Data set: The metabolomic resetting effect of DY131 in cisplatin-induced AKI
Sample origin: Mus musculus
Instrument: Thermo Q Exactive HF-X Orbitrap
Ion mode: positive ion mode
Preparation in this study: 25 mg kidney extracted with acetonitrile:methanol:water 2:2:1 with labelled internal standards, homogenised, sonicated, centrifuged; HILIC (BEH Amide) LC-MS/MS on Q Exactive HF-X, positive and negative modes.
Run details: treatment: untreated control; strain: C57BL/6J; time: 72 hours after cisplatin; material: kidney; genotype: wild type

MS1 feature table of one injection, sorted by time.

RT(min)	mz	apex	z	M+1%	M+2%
11.18	187.1	5.3e4	-	-	-
11.18	177.1	1.8e4	-	-	-
11.18	200.1	1.5e4	-	-	-
11.19	113.1	7.1e4	-	-	-
11.19	241.1	1.4e4	-	-	-
11.21	104.1	3.5e5	-	-	-
11.21	108.1	5.9e4	-	-	-
11.21	85.1	2.8e4	-	-	-
11.21	760.6	1.1e4	-	-	-
11.23	169.1	2.0e5	-	-	-
11.23	194.2	1.3e5	-	-	-
11.23	124.1	7.2e4	-	-	-
11.23	74.1	6.5e4	-	-	-
11.23	95.1	5.5e4	-	-	-
11.23	269.1	2.8e4	-	-	-
11.23	291.1	1.1e4	-	-	-
11.23	768.5	1.1e4	-	-	-
11.23	784.6	1.0e4	-	-	-
11.23	203.0	8.9e3	-	-	-
11.24	208.2	2.0e5	-	-	-
11.24	142.1	8.8e4	-	-	-
11.24	222.2	6.1e3	-	-	-
11.26	137.0	3.3e5	-	-	-
11.26	226.2	1.4e5	-	-	-
11.26	85.0	2.5e4	-	-	-
11.26	417.2	7.5e3	-	-	-
11.27	212.2	1.4e5	-	-	-
11.27	196.1	1.0e4	-	-	-
11.27	381.2	9.7e3	-	-	-
11.27	160.1	8.7e3	-	-	-
11.27	433.3	8.1e3	-	-	-
11.29	167.2	8.9e4	-	-	-
11.29	151.1	2.4e4	-	-	-
11.31	187.1	5.8e4	-	-	-
11.31	72.1	7.9e3	-	-	-
11.31	323.2	7.7e3	-	-	-
11.31	189.1	6.3e3	-	-	-
11.32	113.1	7.5e4	-	-	-
11.32	310.2	7.2e4	-	-	-
11.32	182.1	3.1e4	-	-	-
11.32	179.1	2.4e4	-	-	-
11.32	197.1	1.3e4	-	-	-
11.32	759.6	7.9e3	-	-	-
11.32	76.0	4.4e3	-	-	-
11.34	338.1	1.0e4	-	-	-
11.34	538.2	9.7e3	-	-	-
11.35	104.1	3.3e5	-	-	-
11.35	324.1	8.7e3	-	-	-
11.35	810.6	8.2e3	-	-	-
11.35	248.1	7.6e3	-	-	-
11.38	208.2	2.0e5	-	-	-
11.38	256.3	6.8e4	-	-	-
11.38	289.3	4.0e4	-	-	-
11.38	85.1	2.9e4	-	-	-
11.38	808.6	1.4e4	-	-	-
11.40	104.1	2.7e5	-	-	-
11.40	226.2	1.2e5	-	-	-
11.40	184.1	1.4e4	-	-	-
11.42	236.1	2.7e4	-	-	-
11.45	169.1	2.2e5	-	-	-
11.45	253.1	2.0e4	-	-	-
11.46	304.1	6.4e3	-	-	-
11.48	313.2	6.5e3	-	-	-
11.49	179.1	2.7e4	-	-	-
11.49	161.1	1.1e4	-	-	-
11.49	211.2	1.1e4	-	-	-
11.49	81.0	8.9e3	-	-	-
11.49	196.1	8.4e3	-	-	-
11.49	351.2	7.3e3	-	-	-
11.49	250.2	6.5e3	-	-	-
11.51	225.2	1.2e4	-	-	-
11.51	417.2	6.5e3	-	-	-
11.51	352.3	6.5e3	-	-	-
11.53	208.2	2.1e5	-	-	-
11.53	759.6	1.1e4	-	-	-
11.53	432.2	9.9e3	-	-	-
11.53	217.1	8.0e3	-	-	-
11.54	288.3	1.9e5	-	-	-
11.54	113.1	8.2e4	-	-	-
11.54	295.1	9.6e3	-	-	-
11.54	76.0	6.1e3	-	-	-
11.56	95.1	5.0e4	-	-	-
11.56	433.3	7.4e3	-	-	-
11.56	221.1	5.7e3	-	-	-
11.57	296.3	1.0e4	-	-	-
11.59	183.1	1.1e4	-	-	-
11.59	265.0	6.9e3	-	-	-
11.59	439.2	5.3e3	-	-	-
11.60	104.1	2.5e5	-	-	-
11.60	233.9	1.0e4	-	-	-
11.60	251.2	6.1e3	-	-	-
11.62	75.1	1.2e4	-	-	-
11.64	141.1	3.2e4	-	-	-
11.64	612.2	6.5e3	-	-	-
11.65	200.1	1.4e4	-	-	-
11.65	223.1	9.5e3	-	-	-
11.65	260.2	8.8e3	-	-	-
11.65	420.3	4.8e3	-	-	-
11.68	187.1	5.6e4	-	-	-
11.68	133.1	1.5e4	-	-	-
11.68	432.2	6.4e3	-	-	-
11.70	113.1	8.3e4	-	-	-
11.70	85.1	3.4e4	-	-	-
11.70	161.1	1.1e4	-	-	-
11.70	240.1	1.1e4	-	-	-
11.72	169.1	2.0e5	-	-	-
11.75	256.3	7.9e4	-	-	-
11.75	225.2	1.2e4	-	-	-
11.75	217.1	6.8e3	-	-	-
11.75	354.3	6.8e3	-	-	-
11.76	169.1	2.0e5	-	-	-
11.76	386.1	8.1e3	-	-	-
11.76	381.2	8.0e3	-	-	-
11.76	359.1	7.9e3	-	-	-
11.76	284.2	7.0e3	-	-	-
11.78	187.1	5.4e4	-	-	-
11.81	288.3	2.0e5	-	-	-
11.81	194.2	1.3e5	-	-	-
11.81	76.0	7.4e3	-	-	-
11.81	214.1	6.7e3	-	-	-
11.83	104.1	2.6e5	-	-	-
11.83	183.1	1.4e4	-	-	-
11.83	240.0	9.1e3	-	-	-
11.83	296.2	7.6e3	-	-	-
11.83	347.1	6.1e3	-	-	-
11.84	74.1	1.7e5	-	-	-
11.84	85.1	3.1e4	-	-	-
11.84	365.1	5.6e3	-	-	-
11.87	758.2	6.9e3	-	-	-
11.90	141.1	2.8e4	-	-	-
11.90	163.1	2.0e4	-	-	-
11.90	254.2	8.4e3	-	-	-
11.92	169.1	2.0e5	-	-	-
11.92	187.1	5.9e4	-	-	-
11.92	313.2	8.0e3	-	-	-
